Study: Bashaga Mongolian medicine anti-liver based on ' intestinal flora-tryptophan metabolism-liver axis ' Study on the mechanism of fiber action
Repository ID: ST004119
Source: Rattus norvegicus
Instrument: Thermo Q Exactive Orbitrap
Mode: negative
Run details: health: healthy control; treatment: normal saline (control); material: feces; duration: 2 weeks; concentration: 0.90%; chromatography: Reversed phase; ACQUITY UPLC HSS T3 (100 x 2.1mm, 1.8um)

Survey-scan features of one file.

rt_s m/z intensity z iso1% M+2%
578 488.1640 2.1e5 1 23 -
578 118.9256 1.9e5 - - -
578 436.1922 1.8e5 - - -
578 473.2886 1.8e5 - - -
578 427.2827 1.7e5 - - -
578 498.1924 1.6e5 - - -
578 553.1199 1.4e5 - - -
578 518.1049 1.0e5 - - -
578 612.3151 9.0e4 1 38 -
578 431.3169 8.6e4 - - -
578 394.8905 7.5e4 - - -
578 329.0282 7.2e4 - - -
578 326.9033 7.2e4 - - -
578 498.3443 6.1e4 - - -
578 505.1542 6.0e4 - - -
578 521.2938 4.6e4 - - -
578 277.1807 1.3e4 - - -
580 564.3386 4.2e5 1 29 -
580 471.3113 2.9e5 - - -
580 537.3202 2.1e5 1 33 -
580 192.9282 1.5e5 - - -
580 496.3129 1.3e5 - - -
580 430.1451 9.1e4 - - -
580 501.3431 9.1e4 - - -
580 194.9236 6.6e4 - - -
580 120.8955 6.4e4 - - -
580 459.3483 5.8e4 - - -
580 134.8882 5.6e4 - - -
580 115.9152 5.2e4 - - -
580 165.9283 3.0e4 - - -
580 116.8941 1.7e4 - - -
580 406.8464 1.1e4 - - -
582 146.9225 1.6e5 - - -
582 497.3290 8.9e4 - - -
582 701.4306 8.4e4 - - -
582 115.9236 5.2e4 - - -
582 415.2855 5.1e4 - - -
582 603.4262 4.2e4 - - -
582 102.9322 2.9e4 - - -
584 580.2167 8.8e4 - - -
